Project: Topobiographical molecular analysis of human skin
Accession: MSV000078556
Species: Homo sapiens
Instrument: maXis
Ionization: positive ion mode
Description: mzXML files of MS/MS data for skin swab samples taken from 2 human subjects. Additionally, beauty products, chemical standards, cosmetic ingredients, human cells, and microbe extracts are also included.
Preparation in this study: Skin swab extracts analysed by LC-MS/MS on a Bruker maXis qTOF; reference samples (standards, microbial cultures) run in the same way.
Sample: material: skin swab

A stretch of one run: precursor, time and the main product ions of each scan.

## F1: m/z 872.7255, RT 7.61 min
# ProductMz,Abund
121.101,7.7
133.083,12.5
133.103,7.1
135.114,7.1
137.138,7.7
153.094,7.1
257.113,8.4
308.943,7.7
309.279,100.0
309.363,7.1
310.279,35.7
311.290,8.7
323.285,10.0
335.288,7.7
350.218,10.0
353.224,7.1
380.325,7.4
472.840,7.7
548.395,7.7
587.421,7.7
855.603,25.4
856.610,7.7

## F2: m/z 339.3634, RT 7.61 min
# ProductMz,Abund
101.055,3.2
105.034,3.9
105.070,3.4
107.083,3.0
112.082,2.7
121.098,3.0
135.116,4.8
137.136,3.2
151.147,2.8
157.118,3.0
163.074,5.1
180.187,2.8
195.178,3.9
218.044,3.0
237.218,7.8
251.235,4.1
299.126,3.1
317.182,3.0
321.312,4.2
337.105,100.0
337.163,3.7
337.211,2.8

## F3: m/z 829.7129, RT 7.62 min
# ProductMz,Abund
97.102,13.1
109.100,11.7
110.066,14.6
115.112,30.1
117.092,36.9
119.083,12.1
133.084,19.4
173.153,98.1
174.159,17.0
231.194,56.3
233.175,17.5
272.204,13.1
275.230,13.6
282.190,12.6
289.240,20.9
309.280,100.0
310.282,22.3
337.112,21.9
347.285,15.0
811.580,13.6
812.576,14.1
812.630,14.1

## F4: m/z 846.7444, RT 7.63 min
# ProductMz,Abund
115.111,36.1
117.090,12.3
173.153,72.9
174.159,14.4
175.134,8.6
231.195,100.0
233.173,25.6
234.174,9.5
249.205,7.7
289.238,28.2
290.242,8.4
291.217,9.5
337.106,16.1
347.279,13.3
348.283,8.2
405.315,7.3
425.305,6.5
463.363,8.2
523.378,6.5
551.439,8.4
829.625,40.6
830.623,12.7

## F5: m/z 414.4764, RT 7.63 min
# ProductMz,Abund
96.080,3.5
109.108,3.5
117.087,3.5
123.116,4.5
159.106,4.0
171.105,3.5
175.132,9.1
231.180,3.5
232.190,4.0
239.133,3.5
262.764,3.9
289.288,3.7
295.195,4.0
310.160,6.2
334.217,3.7
376.180,4.5
378.323,4.5
378.405,13.1
379.240,3.7
396.420,100.0
397.425,39.3
398.417,4.7

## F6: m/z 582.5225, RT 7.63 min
# ProductMz,Abund
118.096,3.8
133.085,5.2
134.095,3.8
218.196,3.8
235.172,3.6
263.151,3.6
265.268,3.9
283.262,100.0
284.267,25.2
285.271,5.7
329.198,4.6
339.116,3.6
357.182,5.9
358.211,4.2
415.334,8.0
514.109,4.1
535.330,3.6
565.432,23.4
566.439,15.2
579.379,4.2
579.423,5.9
580.546,3.8

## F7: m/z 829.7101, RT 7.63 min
# ProductMz,Abund
95.089,7.4
115.111,26.9
117.089,8.5
159.136,6.3
173.153,100.0
174.159,7.2
175.134,7.2
231.194,61.6
232.198,13.5
233.174,13.5
249.202,6.7
289.232,13.7
290.240,5.6
291.216,6.9
309.277,85.5
310.282,34.3
347.280,11.9
367.266,6.9
405.320,6.7
483.340,8.5
811.583,10.6
813.569,5.6

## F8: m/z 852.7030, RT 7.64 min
# ProductMz,Abund
173.150,18.3
174.158,28.2
216.175,18.3
295.202,22.1
331.208,32.1
338.099,25.9
340.189,18.3
345.217,36.6
414.427,28.2
429.280,24.4
523.369,18.3
551.440,32.1
552.443,35.9
621.410,23.7
659.464,23.7
679.449,21.4
717.315,19.1
737.505,22.9
848.656,100.0
848.866,19.1
849.661,82.4
850.670,36.6

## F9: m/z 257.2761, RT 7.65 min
# ProductMz,Abund
101.062,42.4
103.074,83.8
105.033,35.3
107.086,42.4
109.102,39.4
113.132,30.3
117.090,27.3
121.101,45.4
131.105,100.0
139.112,46.5
145.123,47.5
149.133,28.3
153.128,54.5
159.134,43.4
163.077,59.6
167.140,40.4
173.155,40.4
177.162,38.4
187.168,42.4
201.185,82.8
209.187,30.3
219.211,96.0

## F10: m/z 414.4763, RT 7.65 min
# ProductMz,Abund
115.110,5.0
117.091,6.7
123.118,4.3
125.131,2.8
142.996,2.7
147.112,2.8
147.134,2.7
173.153,4.3
175.130,11.9
192.179,2.7
239.124,3.2
259.244,3.1
311.079,2.7
313.222,2.7
352.390,4.4
366.404,4.4
367.406,3.6
378.411,14.9
379.414,7.7
396.419,100.0
397.422,31.8
398.423,3.0

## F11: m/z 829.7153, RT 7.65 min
# ProductMz,Abund
101.096,4.3
115.112,25.2
117.092,8.9
159.136,6.3
173.154,100.0
174.156,16.0
175.132,15.8
217.173,3.0
231.196,50.8
232.199,8.4
233.174,9.7
247.188,4.2
289.238,23.3
290.239,5.6
291.216,5.3
309.277,7.1
310.287,5.1
347.280,11.2
348.283,3.7
367.266,5.9
405.320,4.3
483.345,3.1

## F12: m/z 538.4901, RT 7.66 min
# ProductMz,Abund
121.096,5.1
128.075,4.8
133.080,5.1
167.139,4.8
195.093,5.3
211.242,4.8
256.948,5.3
283.263,100.0
284.264,18.2
285.271,9.0
296.974,5.1
320.708,6.3
325.271,5.1
327.210,5.3
349.244,5.1
381.319,5.6
453.082,4.8
465.408,6.1
496.191,5.6
521.404,23.7
522.410,12.3
523.395,5.3

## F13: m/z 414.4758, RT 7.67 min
# ProductMz,Abund
115.075,2.9
117.091,7.4
118.094,3.8
144.087,2.9
175.132,8.3
179.172,2.6
224.783,2.9
233.177,4.6
239.123,3.5
300.286,2.8
311.152,3.9
361.379,2.7
366.413,6.0
367.404,4.4
371.295,2.7
378.406,8.7
379.416,4.4
396.420,100.0
397.199,2.8
397.423,25.7
398.427,10.0
398.985,3.0

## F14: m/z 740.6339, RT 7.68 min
# ProductMz,Abund
117.091,29.3
139.112,13.3
167.106,13.3
173.158,42.0
177.118,12.2
179.942,14.4
196.110,13.8
203.155,12.2
241.192,12.7
277.100,11.6
290.164,12.7
309.277,100.0
310.281,21.0
327.191,15.5
337.138,12.7
347.837,13.3
353.208,12.2
405.333,12.2
425.302,13.3
644.486,12.7
723.532,21.0
724.509,17.7

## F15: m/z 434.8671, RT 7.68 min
# ProductMz,Abund
115.113,62.2
117.093,41.9
173.053,44.6
173.151,77.1
179.105,33.8
185.132,39.2
190.145,35.1
231.193,35.1
272.201,70.3
283.262,73.0
284.272,32.4
289.230,52.7
300.217,33.8
303.152,32.4
347.171,43.3
393.208,32.4
405.213,32.4
424.328,60.8
426.304,100.0
426.813,91.9
427.322,36.5
433.348,39.2

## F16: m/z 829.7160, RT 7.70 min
# ProductMz,Abund
115.112,29.5
116.115,5.1
117.093,15.9
159.137,7.0
173.154,100.0
174.158,12.2
175.134,10.6
175.159,5.3
231.195,47.4
232.200,8.8
233.175,9.3
289.237,21.1
290.242,3.4
291.216,5.9
307.237,3.5
309.277,4.5
347.282,8.5
348.279,3.5
349.258,4.4
365.131,3.9
367.271,3.4
825.959,3.4

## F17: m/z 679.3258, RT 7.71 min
# ProductMz,Abund
243.107,2.1
309.276,2.1
337.105,59.3
338.107,16.2
339.111,3.6
365.136,100.0
366.136,30.7
367.141,3.6
677.443,2.0

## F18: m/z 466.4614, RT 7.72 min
# ProductMz,Abund
125.131,7.5
133.085,28.8
145.065,6.5
169.192,6.2
175.047,7.0
177.112,18.5
187.109,6.2
221.141,6.2
239.150,33.6
240.143,6.7
266.260,7.3
268.803,6.2
299.292,11.6
325.263,6.5
326.272,6.5
337.110,6.2
343.321,10.8
405.360,10.8
423.308,6.5
431.329,7.3
449.387,100.0
450.389,18.0

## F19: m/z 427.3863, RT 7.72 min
# ProductMz,Abund
96.093,51.2
105.037,46.4
106.065,51.2
149.130,100.0
193.162,58.5
196.127,53.7
271.201,46.4
313.310,58.5
327.278,51.2
343.306,51.2
367.188,58.5
375.244,46.4
382.065,56.1
383.356,58.5
384.993,51.2
407.364,70.7
425.281,48.8
425.344,48.8

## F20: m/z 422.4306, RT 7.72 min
# ProductMz,Abund
113.132,6.6
115.112,5.1
133.088,20.5
135.122,5.3
151.094,10.9
170.020,5.9
173.155,14.4
175.139,5.1
177.111,12.5
195.122,34.6
197.128,6.4
203.184,5.9
212.255,5.6
245.157,6.1
299.292,6.6
317.313,5.6
340.289,7.2
344.324,7.2
389.339,7.2
405.358,100.0
406.360,31.1
407.362,14.1

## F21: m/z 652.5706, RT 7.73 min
# ProductMz,Abund
107.089,2.8
117.093,3.1
121.099,3.2
135.115,2.8
183.097,2.8
189.113,3.3
222.147,3.0
227.135,3.2
228.134,3.1
261.111,2.8
309.281,18.2
336.223,2.8
337.105,100.0
338.109,27.9
339.109,2.8
378.123,3.0
415.235,5.9
467.346,5.8
483.378,3.5
487.303,3.0
635.475,8.3
639.530,3.3

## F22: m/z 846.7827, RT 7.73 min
# ProductMz,Abund
115.112,39.5
135.115,21.8
173.154,100.0
175.135,28.6
189.138,20.2
191.164,21.0
195.059,18.5
207.119,18.5
226.892,17.6
231.196,54.6
232.198,19.3
233.165,18.5
249.234,18.5
289.237,25.2
291.220,31.1
348.253,20.2
389.955,18.5
405.313,20.2
550.316,19.3
807.983,28.6
829.622,25.2
830.621,21.0

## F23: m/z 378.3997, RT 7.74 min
# ProductMz,Abund
102.923,6.4
111.118,8.7
126.982,6.7
133.085,24.4
133.132,9.0
151.097,100.0
162.010,7.0
193.054,6.7
195.127,7.4
209.153,6.7
211.234,7.4
213.044,6.1
241.075,6.4
258.713,7.4
337.111,11.5
339.180,9.9
345.236,6.4
355.188,7.4
357.193,11.5
361.329,70.5
362.333,18.9
363.340,15.7

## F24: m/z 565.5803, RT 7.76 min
# ProductMz,Abund
93.068,7.4
99.077,9.1
121.100,9.5
135.118,14.0
149.130,7.0
167.146,8.3
185.194,9.9
199.170,11.4
213.185,8.7
227.199,7.4
265.253,100.0
266.255,25.6
283.262,50.8
284.266,16.1
309.278,21.1
310.283,7.0
311.281,7.0
523.417,7.4
529.496,24.4
547.504,9.9
548.428,7.2
548.516,8.7

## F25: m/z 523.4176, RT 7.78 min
# ProductMz,Abund
119.020,42.6
127.078,36.8
133.084,36.8
140.987,33.8
175.147,33.8
237.146,32.3
239.149,32.3
252.234,41.2
256.263,32.3
309.280,100.0
310.282,63.2
315.294,35.3
325.221,32.3
326.373,33.8
350.248,33.8
437.102,35.3
479.399,70.6
485.376,42.6
487.970,41.2
503.396,52.9
520.432,36.8
521.217,86.7

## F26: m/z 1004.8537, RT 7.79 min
# ProductMz,Abund
115.073,41.5
117.091,45.3
157.121,100.0
221.152,47.2
233.179,37.7
261.220,41.5
273.206,32.1
331.254,37.7
342.276,51.0
396.088,39.6
479.339,35.9
521.334,37.7
563.349,37.7
596.404,37.7
615.402,39.6
696.121,41.5
716.403,35.9
716.522,37.7
753.495,49.1
970.630,35.9
988.718,30.2
1002.631,52.9

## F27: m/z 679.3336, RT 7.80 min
# ProductMz,Abund
113.105,2.2
117.089,2.6
181.059,2.1
184.075,2.3
191.095,2.3
231.150,2.1
250.217,2.3
335.229,2.4
337.104,54.4
337.270,2.3
338.106,10.5
339.116,2.2
351.198,2.1
365.137,100.0
366.139,30.6
367.138,3.8
368.153,3.4
385.309,2.1
447.328,2.1
462.099,3.1
581.476,2.3
582.454,2.3

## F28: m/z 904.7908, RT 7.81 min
# ProductMz,Abund
117.091,33.3
120.086,43.1
173.154,50.0
175.026,33.3
178.091,30.6
216.166,30.6
231.195,100.0
232.194,54.2
233.182,31.9
249.202,31.9
255.201,33.3
261.159,31.9
347.283,31.9
420.046,34.7
499.074,43.1
571.623,41.7
887.659,58.3
889.661,43.1
901.519,33.3
902.238,30.6
902.579,30.6
902.658,48.6

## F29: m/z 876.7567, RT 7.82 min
# ProductMz,Abund
109.102,100.0
121.061,77.8
173.156,88.9
192.938,77.8
193.143,74.1
211.006,70.4
287.697,81.5
295.144,81.5
296.248,92.6
346.238,81.5
365.142,74.1
425.307,85.2
449.239,74.1
467.259,88.9
473.195,85.2
530.782,77.8
538.487,74.1
583.309,74.1
705.780,77.8
815.626,74.1
859.620,92.6
860.587,81.5

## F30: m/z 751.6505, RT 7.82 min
# ProductMz,Abund
107.085,36.7
115.115,36.7
173.155,61.7
211.061,43.3
266.121,40.0
317.178,38.3
337.100,100.0
338.103,45.0
345.236,36.7
354.960,40.0
365.133,43.3
366.152,70.0
423.337,36.7
435.300,38.3
436.151,38.3
437.326,63.3
461.283,41.7
487.360,41.7
608.849,36.7
612.052,36.7
749.456,40.0
749.504,51.7

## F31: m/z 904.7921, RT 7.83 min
# ProductMz,Abund
115.112,27.7
117.092,9.1
159.135,9.5
173.152,100.0
174.156,17.9
175.134,25.2
176.796,10.2
231.194,55.5
232.193,13.9
233.175,17.9
289.238,34.7
290.242,19.7
291.217,9.9
347.279,27.4
349.270,9.1
523.378,11.3
625.236,9.9
887.667,30.3
888.669,12.8
889.680,10.9
902.522,9.5
902.570,9.5

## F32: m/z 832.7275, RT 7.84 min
# ProductMz,Abund
133.084,53.1
158.995,32.8
173.155,100.0
211.133,42.2
214.154,40.6
221.131,34.4
232.195,50.0
279.232,50.0
309.191,64.1
313.312,48.5
327.753,43.8
337.107,65.6
356.794,42.2
357.316,37.5
477.952,35.9
483.369,35.9
494.350,37.5
523.358,46.9
554.287,39.1
573.321,35.9
815.613,68.8
816.625,68.8

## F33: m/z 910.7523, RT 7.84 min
# ProductMz,Abund
134.999,16.3
139.072,17.1
165.082,18.6
173.153,32.6
209.044,19.4
231.196,26.4
232.193,20.2
234.207,18.6
242.203,17.8
273.169,17.1
377.006,17.1
407.285,17.1
414.434,20.2
414.503,17.1
415.448,17.1
465.315,17.1
563.384,21.7
568.357,17.1
871.845,17.1
906.699,100.0
907.719,62.8
908.702,29.5

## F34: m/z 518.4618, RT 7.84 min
# ProductMz,Abund
95.087,5.3
97.100,16.1
107.087,5.8
112.086,5.3
125.096,12.7
135.083,5.3
156.994,6.7
227.058,5.5
227.128,73.5
228.128,8.5
245.138,47.0
246.140,8.5
261.111,5.3
313.274,37.1
314.273,12.7
455.311,7.4
481.350,9.0
482.349,5.8
483.368,100.0
484.372,41.7
485.375,16.8
516.388,5.5

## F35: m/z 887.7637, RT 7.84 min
# ProductMz,Abund
97.102,6.3
115.112,25.5
116.112,5.6
123.118,7.1
159.138,7.1
173.153,100.0
174.157,10.9
175.129,6.3
222.206,5.8
231.194,39.4
232.199,9.9
233.172,9.9
253.157,5.6
259.139,5.8
289.237,28.5
291.223,11.4
299.233,5.6
367.268,6.6
405.320,8.1
545.328,7.3
549.399,6.6
885.623,6.8

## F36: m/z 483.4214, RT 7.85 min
# ProductMz,Abund
97.065,64.7
97.104,67.6
102.061,79.4
133.080,61.7
142.111,70.6
161.058,61.7
171.100,70.6
189.110,94.1
225.048,70.6
226.061,91.2
232.127,61.7
239.240,61.7
278.280,61.7
283.160,76.5
337.105,73.5
389.253,64.7
445.170,61.7
463.375,94.1
465.357,67.6
480.397,73.5
481.360,67.6
481.400,100.0

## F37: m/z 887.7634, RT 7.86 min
# ProductMz,Abund
115.078,8.0
115.111,23.8
117.090,18.0
173.154,100.0
174.156,12.3
175.134,12.5
231.195,79.8
232.200,12.2
233.177,14.3
247.194,8.0
289.237,45.2
290.238,8.7
291.219,10.7
292.217,6.4
309.222,10.3
347.277,10.2
348.277,9.8
366.298,7.6
367.270,11.8
405.321,10.0
463.362,8.7
483.352,6.5

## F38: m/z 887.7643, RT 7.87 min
# ProductMz,Abund
115.111,31.0
117.089,11.5
118.092,3.7
159.140,6.4
173.119,3.2
173.154,100.0
174.156,14.6
175.135,10.4
217.182,4.2
231.195,67.3
232.199,17.8
233.174,11.6
289.238,38.8
290.239,8.2
291.215,9.5
309.227,3.6
347.278,13.8
349.257,8.5
350.267,3.2
367.281,3.4
425.311,4.4
463.366,4.1

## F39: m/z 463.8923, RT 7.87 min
# ProductMz,Abund
115.111,38.7
117.090,19.1
173.152,61.1
174.156,13.3
185.132,20.2
214.155,26.9
233.177,16.6
243.176,28.4
272.197,16.8
272.698,9.9
289.238,13.3
301.218,29.7
302.211,9.7
347.281,11.8
452.850,37.6
453.352,53.1
455.328,100.0
455.831,46.9
456.328,28.4
456.833,12.0
461.357,10.1
461.870,9.9

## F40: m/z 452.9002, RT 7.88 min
# ProductMz,Abund
115.113,40.6
116.115,16.8
117.091,26.3
173.153,100.0
174.157,12.5
175.132,25.2
185.136,21.2
214.155,48.7
231.194,37.7
233.175,46.7
243.174,22.7
249.206,12.2
251.182,12.0
269.719,23.0
272.196,13.8
289.238,20.4
291.217,17.1
347.276,22.2
369.270,13.0
405.322,14.3
407.302,12.0
444.340,18.4

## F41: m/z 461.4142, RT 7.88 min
# ProductMz,Abund
115.112,16.3
173.153,53.6
174.156,9.1
214.157,28.4
231.196,17.6
233.175,15.0
241.199,11.4
243.174,29.7
269.722,10.2
272.199,15.0
298.736,16.3
330.733,11.0
347.277,10.0
429.283,9.5
444.337,9.5
445.311,11.7
452.850,78.8
453.352,27.8
453.852,17.8
455.330,100.0
455.831,59.1
456.336,14.4

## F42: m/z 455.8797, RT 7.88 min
# ProductMz,Abund
115.111,46.2
159.136,18.9
173.153,100.0
174.154,16.8
175.132,30.0
185.134,53.8
214.155,80.8
231.194,58.9
232.197,16.5
233.175,14.9
243.174,26.0
270.224,14.3
272.196,29.7
298.745,12.7
328.266,12.4
369.266,14.1
387.268,11.4
405.315,13.5
429.281,13.8
452.854,22.4
453.352,27.0
453.855,12.2

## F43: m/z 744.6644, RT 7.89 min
# ProductMz,Abund
118.092,22.0
133.083,52.3
173.151,76.1
175.103,21.1
175.132,36.7
185.132,24.8
231.193,49.5
233.175,54.1
241.206,26.6
270.226,44.0
298.749,23.8
303.977,22.0
328.751,22.0
337.100,22.0
358.335,23.8
359.786,28.4
465.344,26.6
538.432,23.8
566.482,23.8
727.555,100.0
728.561,22.9
742.565,27.5

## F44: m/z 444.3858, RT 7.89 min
# ProductMz,Abund
95.050,15.1
115.076,20.1
115.111,35.2
116.112,13.5
117.092,100.0
118.095,12.6
153.095,11.6
159.135,20.4
173.153,92.4
174.160,12.3
175.133,63.8
176.134,14.1
231.193,17.3
233.174,70.1
291.216,50.0
292.214,17.3
349.258,26.1
407.295,24.8
425.301,16.7
441.320,14.1
441.363,16.0
442.334,19.2

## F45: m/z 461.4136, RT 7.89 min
# ProductMz,Abund
115.111,23.7
117.091,15.1
173.154,55.2
185.134,9.8
214.155,35.7
231.196,26.2
233.173,11.7
243.175,28.5
269.722,10.3
270.219,8.6
272.199,14.6
289.233,11.0
298.743,8.2
301.223,7.9
330.235,10.1
330.736,7.9
371.234,8.1
452.849,57.6
453.354,13.2
453.849,15.8
455.328,100.0
455.828,18.0

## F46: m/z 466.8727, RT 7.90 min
# ProductMz,Abund
115.111,44.6
173.154,59.3
174.156,21.7
185.132,53.3
214.154,29.5
231.194,25.6
232.196,14.7
243.176,86.2
272.697,15.6
289.239,31.6
301.220,18.2
330.743,19.5
348.296,14.7
389.242,16.0
455.324,90.1
455.831,100.0
456.329,56.7
456.829,19.5
463.837,30.7
464.343,36.8
464.846,61.1
465.342,25.1

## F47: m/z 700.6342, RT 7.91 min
# ProductMz,Abund
133.086,20.7
135.099,6.3
151.113,5.3
161.123,9.1
163.081,6.0
177.114,20.2
184.073,9.3
221.141,13.2
222.138,9.1
223.096,5.3
265.175,14.6
268.171,6.3
309.193,13.2
313.308,13.2
337.105,8.1
357.336,10.2
371.230,6.3
445.371,6.3
459.283,9.3
683.534,100.0
684.532,48.3
685.531,13.5

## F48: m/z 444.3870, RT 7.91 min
# ProductMz,Abund
115.077,7.7
115.112,42.6
117.091,86.9
118.113,8.4
143.103,8.1
145.125,8.4
159.135,7.7
173.122,8.1
173.154,100.0
175.133,68.5
203.169,9.4
233.174,69.8
234.181,18.1
251.185,10.1
262.196,9.1
291.217,55.7
340.179,8.4
349.254,28.5
350.266,11.4
367.272,10.7
407.301,16.8
441.315,8.4

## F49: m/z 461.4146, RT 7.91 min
# ProductMz,Abund
115.113,47.4
117.091,23.0
173.154,57.8
174.155,16.2
214.155,25.5
231.194,30.4
233.174,14.8
243.176,35.6
269.723,12.9
272.197,20.3
298.734,16.4
299.244,13.4
301.219,13.4
301.724,25.8
330.236,15.1
347.281,15.1
371.241,17.8
452.848,86.9
453.353,36.2
453.851,15.3
455.329,100.0
455.830,38.9

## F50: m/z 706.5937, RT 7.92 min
# ProductMz,Abund
105.031,4.0
125.096,4.4
135.073,3.5
148.084,3.6
153.090,4.6
164.079,4.0
177.107,3.5
184.074,7.0
197.148,4.0
221.137,3.6
244.100,4.3
337.120,4.6
365.136,100.0
365.765,3.8
366.140,22.8
367.138,9.0
413.257,4.0
423.374,3.6
555.463,3.6
627.679,3.6
702.561,5.7
704.445,3.6

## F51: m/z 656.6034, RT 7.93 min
# ProductMz,Abund
133.086,36.7
134.093,5.1
177.112,12.8
178.115,5.7
221.137,18.1
224.154,3.6
225.253,4.0
265.164,5.1
309.189,9.0
313.309,19.3
327.201,3.9
337.102,5.5
353.216,6.7
357.338,8.3
371.230,4.9
415.254,16.7
416.256,6.4
551.454,4.7
639.504,100.0
640.505,36.6
641.510,14.1
653.437,4.3

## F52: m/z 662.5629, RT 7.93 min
# ProductMz,Abund
95.087,44.1
141.113,33.9
145.122,67.8
190.955,35.6
205.152,35.6
233.176,45.8
262.124,42.4
269.253,33.9
285.181,37.3
304.234,33.9
321.103,37.3
325.199,33.9
337.109,49.2
347.191,79.6
384.264,37.3
415.353,35.6
416.245,35.6
432.240,37.3
451.932,39.0
497.512,40.7
649.531,37.3
659.538,100.0

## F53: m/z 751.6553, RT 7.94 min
# ProductMz,Abund
115.112,62.3
117.072,28.6
117.098,33.8
118.094,29.9
159.138,31.2
173.154,100.0
174.157,40.3
199.140,28.6
203.042,28.6
205.095,32.5
225.144,28.6
227.126,31.2
231.194,44.2
363.301,29.9
365.137,44.2
425.370,35.1
602.442,29.9
740.925,32.5
744.057,61.0
748.440,31.2
749.532,39.0
749.906,36.4

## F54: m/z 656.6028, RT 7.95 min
# ProductMz,Abund
133.086,33.3
177.109,19.0
178.118,10.3
205.144,9.6
221.140,12.2
225.253,7.9
265.162,9.2
269.282,7.9
313.309,23.5
314.316,9.0
337.111,7.3
339.106,8.3
357.339,7.9
365.134,9.6
371.229,7.3
397.237,7.9
415.250,13.9
463.390,7.5
552.455,11.5
639.504,100.0
640.505,42.9
641.510,22.4

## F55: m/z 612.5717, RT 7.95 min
# ProductMz,Abund
117.092,2.7
133.086,12.6
134.090,3.9
177.111,5.6
206.153,2.9
214.142,3.1
221.138,7.1
265.161,8.8
266.164,4.0
269.297,3.4
283.174,2.8
313.307,10.4
327.202,4.3
357.337,12.2
371.225,18.0
372.236,4.7
401.364,3.5
551.445,3.1
595.478,100.0
596.479,38.7
597.480,11.0
598.484,4.3

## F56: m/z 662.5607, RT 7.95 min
# ProductMz,Abund
105.068,70.0
117.091,70.0
166.087,76.7
217.173,86.7
269.247,70.0
283.273,63.4
284.268,63.4
312.192,66.7
327.233,100.0
337.101,63.4
345.251,66.7
347.237,63.4
348.220,73.4
349.163,63.4
349.237,63.4
353.071,76.7
408.305,63.4
417.280,63.4
488.748,70.0
511.345,66.7
537.362,70.0
625.489,70.0

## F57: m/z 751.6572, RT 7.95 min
# ProductMz,Abund
115.073,33.8
115.112,73.0
117.088,54.1
173.154,100.0
174.159,56.8
175.131,32.4
184.078,29.7
185.129,40.5
193.140,32.4
195.126,29.7
197.120,33.8
231.193,64.9
233.174,50.0
315.291,32.4
337.104,97.4
365.133,75.7
405.353,31.1
414.426,35.1
677.474,33.8
743.053,75.7
743.540,46.0
749.534,52.7

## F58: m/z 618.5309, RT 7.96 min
# ProductMz,Abund
179.002,40.0
211.115,30.8
229.111,30.8
246.161,32.3
266.874,35.4
270.713,47.7
277.150,30.8
305.174,32.3
307.143,30.8
313.306,30.8
315.192,33.8
315.273,35.4
337.099,61.5
357.324,32.3
362.192,32.3
409.346,36.9
429.339,33.8
530.846,41.5
535.925,35.4
599.485,56.9
615.508,100.0
616.250,32.3

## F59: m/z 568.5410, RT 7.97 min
# ProductMz,Abund
111.116,3.4
117.093,3.6
133.086,15.4
177.112,9.3
221.139,5.8
225.251,3.5
265.165,4.7
269.287,4.5
283.182,5.7
313.310,7.1
314.324,4.2
327.201,11.0
337.103,3.3
357.344,6.4
358.330,5.0
463.399,5.0
464.405,3.8
507.430,3.7
523.410,3.2
551.454,100.0
552.455,26.3
553.459,6.7

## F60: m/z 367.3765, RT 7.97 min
# ProductMz,Abund
95.085,3.0
105.067,2.9
131.085,5.8
133.099,3.0
143.083,2.1
145.102,3.5
147.115,3.7
159.115,5.3
161.132,2.7
193.199,4.5
241.195,2.5
247.236,4.7
256.206,2.5
271.242,2.1
365.136,100.0
